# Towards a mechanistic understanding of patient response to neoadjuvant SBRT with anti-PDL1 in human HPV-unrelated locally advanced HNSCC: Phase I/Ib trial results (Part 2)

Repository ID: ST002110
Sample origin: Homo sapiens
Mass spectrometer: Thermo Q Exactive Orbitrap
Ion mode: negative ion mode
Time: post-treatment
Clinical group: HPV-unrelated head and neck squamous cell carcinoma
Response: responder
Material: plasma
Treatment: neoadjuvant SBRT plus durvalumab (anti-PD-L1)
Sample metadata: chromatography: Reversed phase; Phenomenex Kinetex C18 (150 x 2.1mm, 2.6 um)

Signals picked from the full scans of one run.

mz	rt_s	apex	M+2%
209.079	47	6.2e4	-
344.896	47	6.2e4	-
315.044	47	6.1e4	-
314.969	47	5.8e4	-
375.065	47	5.8e4	-
596.864	47	5.8e4	-
497.024	47	5.6e4	-
142.995	47	5.5e4	-
142.948	47	5.3e4	-
410.951	47	5.2e4	-
467.013	47	4.9e4	-
443.052	47	4.8e4	-
439.083	47	4.6e4	-
210.936	47	4.5e4	-
412.883	47	4.5e4	-
568.869	47	4.4e4	-
384.889	47	4.1e4	-
513.019	47	4.0e4	-
401.042	47	4.0e4	-
159.065	47	4.0e4	-
581.007	47	3.9e4	-
438.886	47	3.8e4	-
263.048	47	3.7e4	-
280.921	47	3.6e4	-
360.929	47	3.5e4	-
372.914	47	3.4e4	-
303.973	47	3.4e4	-
296.963	47	3.1e4	-
249.035	47	3.0e4	-
122.032	47	3.0e4	-
426.898	47	3.0e4	-
358.912	47	2.8e4	-
296.953	47	2.7e4	-
610.879	47	2.7e4	-
452.875	47	2.6e4	-
318.943	47	2.6e4	-
490.936	47	2.6e4	-
511.040	47	2.4e4	-
384.915	47	2.4e4	-
348.908	47	2.2e4	-
236.939	47	2.2e4	-
528.914	47	2.0e4	-
217.029	47	1.9e4	-
307.078	47	1.9e4	-
277.067	47	1.7e4	-
300.953	48	2.1e5	-
128.979	48	1.4e5	-
408.934	48	1.1e5	-
460.889	48	1.0e5	-
276.908	48	9.9e4	-
528.876	48	9.5e4	-
342.963	48	7.5e4	-
302.911	48	6.5e4	-
500.882	48	5.6e4	-
247.056	48	5.5e4	-
316.901	48	4.5e4	-
272.997	48	3.8e4	-
542.892	48	3.3e4	-
278.906	48	3.1e4	-
342.904	48	3.0e4	-
582.886	48	2.2e4	-
427.010	48	2.1e4	-
346.893	48	1.9e4	-
71.012	48	4.5e4	-
474.904	48	4.0e4	-
296.919	48	2.1e5	-
340.947	48	1.7e5	-
272.958	48	1.6e5	-
208.921	48	1.5e5	-
230.947	48	1.4e5	-
392.902	48	1.3e5	-
364.907	48	1.1e5	-
248.913	48	9.1e4	-
234.923	48	9.0e4	-
338.930	48	7.5e4	-
162.967	48	7.1e4	-
92.927	48	6.9e4	-
432.894	48	6.3e4	-
430.878	48	6.0e4	-
446.911	48	5.4e4	-
314.885	48	5.2e4	-
206.928	48	5.1e4	-
210.918	48	4.7e4	-
406.917	48	4.6e4	-
160.934	48	4.6e4	-
272.901	48	4.1e4	-
498.866	48	4.1e4	-
94.924	48	3.8e4	-
514.898	48	3.6e4	-
132.922	48	3.5e4	-
176.975	48	3.5e4	-
468.855	48	3.3e4	-
378.922	48	3.1e4	-
294.940	48	3.0e4	-
290.924	48	3.0e4	-
382.873	48	2.9e4	-
340.888	48	2.8e4	-
536.843	48	2.8e4	-
250.910	48	2.6e4	-
470.871	48	2.6e4	-
